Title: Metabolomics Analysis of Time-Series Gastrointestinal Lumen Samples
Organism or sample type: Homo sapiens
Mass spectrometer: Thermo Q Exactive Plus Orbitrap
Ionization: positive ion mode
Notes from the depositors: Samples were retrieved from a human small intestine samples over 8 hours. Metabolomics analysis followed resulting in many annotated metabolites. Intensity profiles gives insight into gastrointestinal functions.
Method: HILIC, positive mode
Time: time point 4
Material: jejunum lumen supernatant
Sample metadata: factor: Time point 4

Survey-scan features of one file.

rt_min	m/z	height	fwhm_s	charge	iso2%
5.55	60.481	6.3e5	2	-	-
5.55	536.372	3.5e5	2	-	-
5.56	593.335	1.6e6	4	1	-
5.56	131.090	1.4e6	2	-	-
5.56	591.319	1.2e6	3	1	-
5.56	131.094	8.8e5	2	-	-
5.56	515.316	4.8e5	2	-	-
5.56	131.342	4.1e5	2	-	-
5.56	524.157	3.6e5	2	-	-
5.56	524.597	3.6e5	2	-	-
5.56	60.705	2.5e5	2	-	-
5.57	166.073	2.2e6	3	-	-
5.57	498.289	1.1e6	2	-	-
5.57	480.279	4.8e5	3	-	-
5.57	582.426	4.8e5	2	-	-
5.57	118.086	4.5e5	4	-	-
5.58	130.587	1.9e6	2	-	-
5.58	741.278	1.4e6	3	1	-
5.58	130.590	1.2e6	2	-	-
5.58	580.410	1.1e6	2	-	-
5.58	130.838	5.5e5	2	-	-
5.58	60.064	3.7e5	3	-	-
5.58	130.841	3.6e5	2	-	-
5.58	448.307	2.1e6	2	1	-
5.58	430.296	1.3e6	2	1	-
5.58	127.587	6.4e5	2	-	-
5.58	137.071	6.1e5	4	-	-
5.58	568.410	4.5e5	1	-	-
5.58	103.956	3.1e5	4	-	-
5.59	138.092	1.1e6	3	-	-
5.59	214.149	6.6e5	7	-	-
5.59	416.302	4.6e5	3	-	-
5.59	391.285	2.4e5	3	-	-
5.60	130.083	9.4e5	2	-	-
5.60	130.086	5.2e5	2	-	-
5.60	578.393	5.2e5	2	-	-
5.60	130.334	2.9e5	2	-	-
5.62	465.251	2.0e6	3	1	-
5.62	478.331	1.1e6	2	-	-
5.62	98.984	8.3e5	3	-	-
5.62	124.587	2.3e5	2	-	-
5.62	184.074	1.9e6	3	-	-
5.62	124.336	1.7e6	3	-	-
5.62	125.000	1.0e6	3	-	-
5.62	215.089	6.5e5	3	-	-
5.62	86.097	5.4e5	2	-	-
5.62	124.584	4.6e5	2	-	-
5.63	540.379	9.8e5	3	-	-
5.63	194.118	6.3e5	4	-	-
5.63	497.553	6.1e5	3	-	-
5.63	503.315	5.4e5	2	-	-
5.63	534.297	4.5e5	3	-	-
5.64	358.271	9.6e5	3	1	-
5.64	436.198	7.1e5	2	-	-
5.64	247.118	7.0e5	2	-	-
5.64	552.379	6.9e5	2	-	-
5.64	580.467	5.9e5	2	-	-
5.64	123.579	9.6e5	2	-	-
5.64	515.316	6.9e5	3	-	-
5.64	123.582	5.0e5	2	-	-
5.64	123.830	2.5e5	2	-	-
5.65	63.929	1.0e6	2	-	-
5.65	578.373	5.4e5	2	-	-
5.65	68.130	4.4e5	3	-	-
5.65	516.308	3.6e5	2	-	-
5.65	64.040	3.0e5	2	-	-
5.65	120.579	2.8e5	2	-	-
5.65	400.322	2.4e5	2	-	-
5.66	214.086	2.2e6	3	-	-
5.66	773.305	2.1e6	4	1	14
5.66	218.082	1.8e6	3	-	-
5.66	603.405	1.4e6	2	1	-
5.66	66.116	5.6e5	4	-	-
5.66	480.310	4.9e5	2	-	-
5.66	498.291	3.7e5	2	-	-
5.66	596.429	3.7e5	2	-	-
5.66	84.126	3.7e5	4	-	-
5.66	63.930	3.5e5	2	-	-
5.66	462.268	3.5e5	5	-	-
5.66	143.841	3.3e5	2	-	-
5.66	595.351	2.8e5	4	-	-
5.67	492.310	1.7e6	3	1	-
5.67	478.295	4.6e5	2	-	-
5.67	611.199	4.1e5	3	-	-
5.67	463.234	3.8e5	2	-	-
5.68	169.258	9.2e5	4	-	-
5.68	481.312	5.2e5	2	-	-
5.68	326.039	2.5e5	3	-	-
5.68	467.349	2.3e5	7	-	-
5.68	74.097	1.4e6	2	-	-
5.68	199.083	9.3e5	3	-	-
5.68	201.103	5.7e5	3	-	-
5.68	181.073	4.9e5	3	-	-
5.68	466.317	4.4e5	3	1	-
5.68	448.307	4.2e5	6	1	-
5.68	355.264	2.9e5	1	-	-
5.69	117.075	3.9e5	2	-	-
5.69	160.201	3.6e5	3	-	-
5.69	228.197	3.1e5	36	-	-
5.69	117.078	2.4e5	2	-	-
5.70	312.131	1.1e6	3	1	-
5.70	120.081	8.9e5	2	-	-
5.70	137.071	5.1e5	23	-	-
5.70	490.292	5.0e5	3	1	-
5.70	463.292	4.4e5	3	-	-
5.71	337.224	7.4e5	3	1	-
5.71	61.040	3.8e5	35	-	-
5.71	301.153	3.7e5	3	-	-
5.71	323.208	3.3e5	3	-	-
5.71	374.255	3.2e5	3	-	-
5.71	728.486	2.8e5	3	1	-
5.71	175.108	2.7e5	2	-	-
5.71	214.109	2.5e5	3	-	-
5.71	412.182	2.4e5	3	-	-
5.71	384.151	2.4e5	3	-	-
5.71	452.278	2.3e5	3	-	-
5.72	247.145	2.1e6	3	1	-
5.72	435.252	3.2e5	2	-	-
5.72	438.299	2.6e5	2	-	-
5.72	121.966	2.5e5	35	-	-
5.72	139.025	4.4e5	19	-	-
5.73	495.381	7.0e5	12	-	-
5.73	288.124	5.4e5	3	-	-
5.73	393.241	2.9e5	3	-	-
5.73	428.278	2.3e5	2	-	-
5.74	214.102	1.2e6	82	-	-
5.74	538.321	8.5e5	2	1	-
5.74	601.390	5.3e5	2	-	-
5.74	578.314	4.0e5	2	1	-
5.74	573.358	3.1e5	3	1	-
5.74	430.296	3.0e5	3	-	-
5.75	509.360	1.9e6	4	1	6
5.75	77.039	1.5e6	9	-	-
5.75	214.147	6.6e5	11	1	-
5.75	135.102	5.0e5	21	-	-
5.75	330.228	3.0e5	3	-	-
5.76	196.098	5.3e5	5	-	-
5.76	290.118	2.7e5	5	-	-
5.76	486.284	6.6e5	4	1	-
5.76	298.187	5.2e5	3	1	-
5.76	204.087	4.6e5	4	-	-
5.76	270.156	2.8e5	5	-	-
5.76	478.296	2.7e5	2	-	-
5.76	502.258	2.2e5	4	-	-
5.77	144.983	2.5e6	2	-	-
5.77	528.300	2.1e6	4	1	-
5.77	88.112	9.0e5	3	-	-
5.77	446.291	7.3e5	3	1	-
5.77	531.312	6.5e5	2	1	-
5.77	154.087	4.8e5	5	1	-
5.77	508.340	4.7e5	4	-	-
5.77	275.111	4.4e5	3	-	-
5.77	431.385	3.2e5	35	-	-
5.77	466.293	3.2e5	2	-	-
5.77	454.294	2.5e5	2	-	-
5.77	253.129	2.3e5	4	-	-
5.78	481.328	1.9e6	3	-	-
5.78	74.097	1.5e6	2	-	-
5.78	462.323	1.0e6	3	1	-
5.78	742.466	8.0e5	3	1	15
5.78	337.224	7.6e5	2	1	-
5.78	245.060	4.3e5	5	-	-
5.78	323.209	3.5e5	3	-	-
5.78	728.486	2.7e5	3	1	-
5.79	120.081	1.0e6	3	1	-
5.79	480.333	7.7e5	4	-	-
5.79	301.153	5.0e5	2	-	-
5.79	226.181	2.5e5	35	-	-
5.80	440.278	2.5e5	2	-	-
5.80	627.388	6.7e5	3	1	-
5.80	613.386	5.8e5	2	1	-
5.80	534.320	5.5e5	3	1	-
5.81	482.325	2.1e6	2	-	-
5.81	501.337	2.1e6	2	1	-
5.81	483.327	1.5e6	2	1	-
5.81	510.320	1.1e6	2	1	10
5.81	90.092	1.1e6	3	-	-
5.81	484.310	7.2e5	2	1	-
5.81	214.150	5.1e5	9	-	-
5.81	630.413	3.1e5	2	1	-
5.81	462.263	2.7e5	2	-	-
5.81	658.445	2.4e5	2	-	-
5.82	466.317	7.5e5	2	1	-
5.82	579.279	6.8e5	2	1	-
5.82	120.066	2.8e5	3	-	-
5.83	480.310	1.8e6	2	1	-
5.83	271.130	6.9e5	3	1	-
5.83	312.130	4.8e5	4	1	-
5.83	210.124	4.5e5	3	1	-
5.83	430.296	3.6e5	3	1	-
5.83	340.161	2.7e5	3	-	-
5.83	511.376	2.6e5	3	1	-
5.84	88.112	8.9e5	6	-	-
5.84	165.103	3.8e5	3	-	-
5.84	702.420	2.4e5	3	1	-
5.84	533.346	5.5e5	3	1	-
5.84	60.064	4.6e5	26	-	-
5.84	497.274	4.6e5	3	-	-
5.84	546.256	3.1e5	3	-	-
5.84	214.109	2.3e5	23	-	-
